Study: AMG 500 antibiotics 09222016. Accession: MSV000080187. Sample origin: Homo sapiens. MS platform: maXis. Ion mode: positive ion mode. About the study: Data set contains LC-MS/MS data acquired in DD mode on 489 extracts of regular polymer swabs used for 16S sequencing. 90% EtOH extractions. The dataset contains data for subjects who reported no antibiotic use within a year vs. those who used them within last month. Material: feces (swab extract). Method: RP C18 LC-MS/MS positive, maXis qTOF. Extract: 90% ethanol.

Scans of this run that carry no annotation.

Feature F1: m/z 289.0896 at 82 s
122.0585,"88"; 129.0236,"63"; 133.0652,"63"; 164.0708,"68"; 199.0880,"65"; 202.0821,"95"
219.8819,"61"; 224.1273,"61"; 225.0817,"65"; 227.2002,"126"; 228.2137,"118"; 247.0309,"66"
287.1463,"106"; 289.0904,"999"

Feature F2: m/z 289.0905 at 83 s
107.0459,"83"; 111.1144,"81"; 140.9966,"115"; 143.8869,"73"; 159.0858,"69"; 163.1096,"65"
181.1762,"63"; 188.8678,"63"; 192.9807,"69"; 204.1005,"69"; 213.9903,"69"; 219.0533,"129"
287.1376,"65"; 289.0912,"999"

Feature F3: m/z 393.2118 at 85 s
83.0849,"99"; 89.0607,"99"; 133.1008,"123"; 149.0251,"193"; 177.0326,"97"; 197.0683,"104"
211.0030,"136"; 327.1635,"143"; 329.1806,"115"; 335.0619,"130"; 345.1935,"146"; 347.1801,"417"
391.2154,"120"; 393.2100,"999"

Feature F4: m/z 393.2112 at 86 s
153.0320,"97"; 155.0101,"95"; 167.0343,"97"; 179.0500,"75"; 189.0217,"99"; 274.9574,"75"
307.1389,"77"; 311.1742,"93"; 329.1785,"123"; 347.1835,"248"; 362.9975,"107"; 378.2114,"101"
391.0999,"75"; 393.2060,"999"

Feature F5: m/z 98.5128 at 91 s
78.0026,"220"; 86.0054,"74"; 87.0039,"999"; 88.0239,"346"; 96.0098,"656"

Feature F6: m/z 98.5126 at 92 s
77.9985,"68"; 82.0278,"58"; 84.9507,"68"; 86.0060,"130"; 87.0051,"999"; 88.9508,"49"
90.9486,"122"; 92.0030,"90"; 96.0095,"895"

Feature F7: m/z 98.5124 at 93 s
86.0078,"146"; 87.0072,"476"; 96.0095,"999"

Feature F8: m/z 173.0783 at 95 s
83.0868,"43"; 84.0793,"39"; 84.9626,"59"; 88.0154,"54"; 90.9044,"39"; 104.0309,"43"
108.0287,"48"; 113.9443,"43"; 114.0923,"45"; 131.9277,"35"; 149.9376,"111"; 154.0836,"39"
154.9625,"38"; 173.0777,"999"

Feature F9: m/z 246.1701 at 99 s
85.0288,"719"; 118.0695,"119"; 134.9985,"158"; 155.9738,"115"; 187.1017,"420"; 188.0688,"216"
201.1041,"126"; 220.1532,"162"; 225.1642,"162"; 227.0106,"126"; 229.1924,"122"; 237.0923,"119"
243.1221,"133"; 246.1674,"999"

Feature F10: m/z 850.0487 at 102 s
164.9591,"45"; 175.9890,"46"; 212.9159,"46"; 245.9375,"105"; 247.9306,"58"; 248.9159,"66"
655.9830,"45"; 675.9773,"102"; 695.9984,"43"; 808.0015,"999"; 808.9993,"170"; 850.0497,"91"

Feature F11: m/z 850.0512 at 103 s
212.9157,"50"; 243.9905,"51"; 245.9369,"129"; 246.9202,"54"; 248.9141,"58"; 249.9018,"46"
299.9265,"48"; 451.9578,"58"; 543.9756,"46"; 675.9791,"185"; 807.9238,"93"; 808.0034,"999"
809.0153,"144"; 850.0490,"74"

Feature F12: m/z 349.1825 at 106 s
81.0723,"77"; 114.0888,"69"; 122.0272,"73"; 164.0722,"65"; 164.9816,"67"; 183.0173,"69"
199.1767,"69"; 227.1984,"111"; 233.0146,"168"; 254.9197,"81"; 265.0538,"69"; 321.1214,"85"
331.2002,"79"; 349.1814,"999"

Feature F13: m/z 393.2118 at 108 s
120.9726,"57"; 128.0333,"55"; 149.0208,"143"; 159.2031,"59"; 199.1121,"57"; 220.9370,"59"
279.0241,"78"; 294.9718,"55"; 309.1682,"73"; 329.1797,"190"; 347.1874,"323"; 357.0865,"55"
365.2035,"57"; 393.2083,"999"

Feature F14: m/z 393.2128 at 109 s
121.0284,"72"; 207.0108,"78"; 257.1091,"70"; 263.9056,"74"; 295.1171,"68"; 299.1303,"83"
307.1341,"70"; 319.1655,"83"; 330.1610,"74"; 347.1913,"74"; 353.1379,"72"; 373.3105,"83"
385.8311,"74"; 393.2106,"999"

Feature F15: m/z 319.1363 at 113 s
109.1047,"148"; 128.9992,"152"; 135.1214,"214"; 151.9205,"169"; 161.0948,"123"; 167.0727,"148"
211.0854,"164"; 213.0269,"164"; 223.0957,"152"; 263.0862,"132"; 264.9145,"230"; 272.1447,"193"
279.1178,"234"; 319.1364,"999"

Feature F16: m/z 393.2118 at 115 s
87.0459,"135"; 156.9966,"121"; 167.0026,"98"; 168.9947,"180"; 177.1086,"121"; 189.0341,"116"
193.1433,"91"; 228.2026,"98"; 230.1402,"96"; 328.1682,"148"; 347.1864,"431"; 371.2064,"96"
391.2774,"98"; 393.2080,"999"

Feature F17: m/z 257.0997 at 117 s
89.0630,"331"; 95.0823,"107"; 116.9903,"143"; 140.9989,"107"; 158.0944,"88"; 168.9954,"88"
178.9380,"88"; 184.9358,"120"; 207.0298,"117"; 210.9879,"81"; 215.1982,"78"; 232.0705,"94"
238.2272,"91"; 257.1025,"999"

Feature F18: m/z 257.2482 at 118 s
83.9772,"380"; 89.0610,"333"; 107.0510,"380"; 113.1296,"361"; 125.0979,"333"; 129.9706,"495"
151.0048,"380"; 155.9791,"333"; 163.9775,"343"; 171.1405,"533"; 179.0204,"333"; 191.1716,"457"
239.1494,"476"; 257.2467,"999"

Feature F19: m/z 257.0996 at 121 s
83.0861,"93"; 84.9631,"114"; 85.1018,"87"; 89.0579,"90"; 133.0837,"132"; 150.9840,"114"
152.9220,"102"; 177.1101,"180"; 206.1794,"102"; 216.9430,"93"; 231.2572,"120"; 239.1486,"324"
255.2334,"105"; 257.0986,"999"

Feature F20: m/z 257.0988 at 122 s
83.0870,"172"; 85.1018,"98"; 89.0611,"93"; 113.0614,"90"; 133.0852,"156"; 137.1303,"112"
143.8869,"134"; 181.0160,"109"; 196.9102,"87"; 201.1926,"90"; 238.1378,"71"; 238.9295,"74"
239.1518,"388"; 257.0966,"999"

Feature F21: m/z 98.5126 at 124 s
76.9479,"126"; 77.0022,"92"; 77.9999,"92"; 86.0140,"117"; 87.0053,"902"; 90.9463,"112"
96.0099,"999"

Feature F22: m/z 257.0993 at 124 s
89.0610,"103"; 97.0651,"67"; 103.0762,"115"; 125.0044,"121"; 133.0816,"76"; 148.9873,"82"
159.1326,"127"; 188.9701,"112"; 194.9787,"73"; 195.0658,"97"; 214.0910,"82"; 239.1477,"294"
251.0213,"67"; 257.0997,"999"

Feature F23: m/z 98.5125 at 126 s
78.0007,"95"; 86.9473,"63"; 87.0050,"817"; 88.0244,"72"; 96.0103,"999"; 96.0477,"60"

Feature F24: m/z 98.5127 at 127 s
77.9985,"63"; 86.0079,"67"; 87.0055,"999"; 88.0065,"262"; 90.9470,"49"; 95.0104,"127"
96.0099,"635"; 97.0088,"87"

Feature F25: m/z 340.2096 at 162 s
80.0552,"79"; 87.0461,"40"; 89.0603,"999"; 102.0683,"160"; 111.0730,"51"; 124.0808,"237"
133.0866,"659"; 146.0931,"78"; 155.0987,"56"; 177.1129,"173"

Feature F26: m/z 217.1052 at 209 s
79.0529,"70"; 86.1078,"51"; 97.0653,"54"; 115.0739,"55"; 129.0683,"40"; 133.9294,"41"
135.0648,"34"; 140.0744,"44"; 174.1808,"35"; 175.0956,"34"; 193.0904,"60"; 213.0460,"57"
215.0859,"23"; 217.1040,"999"

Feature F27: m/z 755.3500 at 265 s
89.0588,"147"; 95.0867,"97"; 133.0872,"190"; 169.1063,"94"; 197.1266,"96"; 453.2591,"104"
455.2415,"124"; 513.2819,"151"; 573.3062,"252"; 575.2759,"125"; 633.3239,"124"; 635.3279,"111"
753.3685,"999"; 755.3445,"658"

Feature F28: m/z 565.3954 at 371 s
89.0604,"43"; 255.2320,"999"; 256.2369,"137"; 283.2614,"115"

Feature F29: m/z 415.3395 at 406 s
121.1023,"65"; 157.1046,"45"; 161.1333,"64"; 253.1942,"141"; 271.2043,"194"; 309.2787,"999"
310.2807,"172"

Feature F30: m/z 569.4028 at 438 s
311.2929,"16"; 569.4028,"999"

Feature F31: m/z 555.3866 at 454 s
133.0841,"8"; 227.2004,"18"; 312.2980,"7"; 509.3817,"6"; 535.4574,"6"; 553.4062,"6"
555.3868,"999"

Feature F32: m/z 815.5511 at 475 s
121.1016,"17"; 199.1668,"18"; 227.2000,"264"; 228.2018,"19"; 255.2316,"22"; 353.3438,"30"
453.4453,"52"; 501.3024,"21"; 589.3582,"104"; 590.3634,"36"; 811.5899,"35"; 812.6050,"19"
813.5850,"17"; 815.5521,"999"

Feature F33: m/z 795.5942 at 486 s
171.1379,"161"; 199.1696,"120"; 227.2003,"999"; 228.2037,"126"; 255.2314,"108"; 283.2631,"176"

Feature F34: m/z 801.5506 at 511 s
87.0466,"26"; 117.0915,"30"; 156.1026,"27"; 171.1366,"75"; 199.1689,"74"; 227.2002,"236"
255.2317,"289"; 283.2653,"86"; 311.2950,"119"; 641.4263,"66"; 657.4266,"82"; 658.4180,"31"
799.5549,"130"; 801.5531,"999"

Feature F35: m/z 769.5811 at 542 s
227.2003,"14"; 228.2043,"5"; 255.2314,"18"; 256.2344,"13"; 283.2618,"18"; 284.2650,"9"
311.2947,"5"; 765.6232,"8"; 769.5803,"999"

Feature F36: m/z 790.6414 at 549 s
227.2010,"999"; 228.2028,"77"; 255.2344,"110"; 283.2633,"350"; 284.2689,"45"; 309.2792,"804"
310.2828,"122"; 790.6409,"396"

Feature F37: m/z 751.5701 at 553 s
199.1684,"6"; 227.2005,"33"; 228.2045,"10"; 255.2290,"14"; 256.2345,"6"; 283.2609,"26"
284.2673,"9"; 747.5220,"6"; 748.6249,"11"; 749.5681,"6"; 749.6379,"12"; 751.5697,"999"

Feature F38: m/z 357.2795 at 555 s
81.0708,"120"; 119.0841,"227"; 121.1002,"168"; 131.0828,"98"; 133.1026,"151"; 147.1140,"126"
148.1208,"131"; 149.1338,"166"; 159.1136,"131"; 201.1617,"91"; 215.1788,"100"; 243.2125,"146"
261.1852,"229"; 357.2812,"999"

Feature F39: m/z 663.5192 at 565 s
136.0594,"51"; 200.1410,"34"; 203.1715,"42"; 218.1501,"51"; 229.1432,"32"; 251.0468,"61"
328.2915,"38"; 495.2885,"61"; 607.3880,"37"; 660.4641,"151"; 660.5945,"41"; 661.4642,"34"
661.9008,"44"; 663.5175,"999"

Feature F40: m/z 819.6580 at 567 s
227.2003,"999"; 228.2031,"116"; 255.2320,"881"; 256.2365,"121"; 283.2633,"801"; 284.2651,"176"
311.2941,"831"; 312.3000,"207"

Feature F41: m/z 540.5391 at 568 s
187.1204,"141"; 254.2797,"224"; 256.2628,"588"; 266.2813,"344"; 282.2750,"159"; 283.2751,"132"
284.2941,"596"; 299.3018,"146"; 302.2986,"146"; 522.5248,"999"; 523.5298,"430"; 537.5089,"442"
538.5243,"192"; 540.5374,"467"

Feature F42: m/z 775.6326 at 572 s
227.2000,"682"; 228.2044,"129"; 255.2316,"999"; 256.2364,"108"; 283.2639,"697"; 284.2690,"167"
311.2954,"801"; 312.3016,"137"

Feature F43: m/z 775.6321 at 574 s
227.2003,"999"; 228.2038,"175"; 255.2314,"502"; 256.2347,"98"; 283.2614,"555"; 284.2621,"56"
311.2930,"793"; 312.3021,"219"; 313.3057,"44"

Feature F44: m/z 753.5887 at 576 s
283.2581,"6"; 284.2632,"9"; 753.5865,"999"

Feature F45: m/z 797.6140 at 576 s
136.1140,"14"; 227.2105,"20"; 282.2473,"11"; 283.2669,"18"; 298.2651,"10"; 353.2994,"10"
369.2562,"17"; 745.8384,"17"; 793.4833,"18"; 793.6536,"14"; 794.5638,"17"; 795.5082,"33"
795.5535,"28"; 797.6109,"999"

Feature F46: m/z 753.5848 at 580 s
97.1014,"17"; 161.1318,"12"; 185.1340,"16"; 255.2071,"11"; 255.2217,"12"; 283.2688,"13"
312.3025,"10"; 497.3525,"16"; 591.4937,"9"; 680.4907,"9"; 710.4078,"10"; 749.5277,"10"
751.4849,"27"; 753.5870,"999"

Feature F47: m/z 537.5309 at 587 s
174.1132,"44"; 187.1227,"197"; 199.1187,"71"; 270.2735,"44"; 281.2943,"337"; 282.2798,"999"
283.2796,"153"; 299.3054,"519"; 300.3083,"137"; 369.3351,"57"; 519.5162,"67"; 537.5328,"746"

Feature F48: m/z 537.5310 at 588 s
166.0955,"46"; 171.0888,"54"; 187.1215,"118"; 199.1207,"87"; 214.1809,"40"; 281.2945,"318"
282.2789,"999"; 283.2822,"200"; 299.3076,"516"; 354.3026,"49"; 355.3070,"44"; 369.3198,"53"
537.5269,"515"

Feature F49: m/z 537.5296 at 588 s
141.1614,"70"; 185.1123,"59"; 187.1286,"99"; 188.1249,"152"; 213.1411,"62"; 254.2483,"72"
281.2937,"340"; 282.2773,"999"; 283.2820,"112"; 299.3016,"469"; 327.3458,"77"; 340.2866,"148"
354.3112,"76"; 537.5273,"731"

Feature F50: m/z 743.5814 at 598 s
101.0945,"39"; 117.0892,"71"; 175.1338,"48"; 188.1289,"32"; 200.1234,"35"; 276.2736,"34"
278.1677,"40"; 283.2695,"80"; 284.2665,"59"; 311.2898,"38"; 313.2691,"26"; 518.3571,"28"
741.5422,"66"; 743.5844,"999"

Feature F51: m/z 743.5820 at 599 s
87.0457,"38"; 115.1138,"24"; 117.0902,"100"; 156.1032,"23"; 170.1173,"19"; 174.1119,"21"
175.1298,"42"; 233.1789,"35"; 283.2575,"32"; 309.2810,"47"; 311.3004,"21"; 740.5576,"20"
741.5499,"25"; 743.5799,"999"

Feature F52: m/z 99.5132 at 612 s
78.9993,"152"; 87.0039,"52"; 88.0052,"243"; 88.0250,"43"; 90.9026,"43"; 92.9484,"117"
97.0110,"999"; 97.0740,"46"; 98.0075,"124"

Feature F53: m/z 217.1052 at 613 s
81.0707,"59"; 94.8982,"49"; 116.9715,"111"; 133.9307,"151"; 133.9680,"58"; 134.9583,"51"
135.9265,"83"; 151.9430,"92"; 151.9611,"49"; 155.0724,"56"; 170.9487,"45"; 176.9523,"76"
210.0079,"45"; 217.1032,"999"

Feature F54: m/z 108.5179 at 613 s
74.9384,"137"; 94.0154,"170"; 95.0067,"114"; 96.0072,"170"; 97.0105,"928"; 98.0106,"525"
100.0130,"350"; 106.0152,"999"

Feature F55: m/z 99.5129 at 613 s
79.0006,"73"; 87.0068,"51"; 88.0050,"596"; 92.9477,"60"; 97.0102,"999"; 98.0076,"103"

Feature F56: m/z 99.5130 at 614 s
88.0051,"276"; 97.0101,"999"; 98.0084,"139"

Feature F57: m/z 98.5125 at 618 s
86.0065,"102"; 87.0048,"999"; 88.0048,"145"; 90.9495,"52"; 95.0126,"42"; 96.0101,"988"
97.0101,"356"

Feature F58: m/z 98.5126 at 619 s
77.9980,"54"; 86.0074,"105"; 87.0049,"999"; 88.0035,"58"; 90.9493,"59"; 95.0113,"52"
96.0098,"923"; 97.0108,"243"

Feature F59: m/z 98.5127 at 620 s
87.0050,"993"; 88.0232,"41"; 95.0114,"55"; 96.0100,"999"; 97.0104,"209"

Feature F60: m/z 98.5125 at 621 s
77.9992,"72"; 86.0055,"75"; 87.0047,"992"; 88.0057,"44"; 90.9490,"46"; 96.0102,"999"
97.0105,"101"
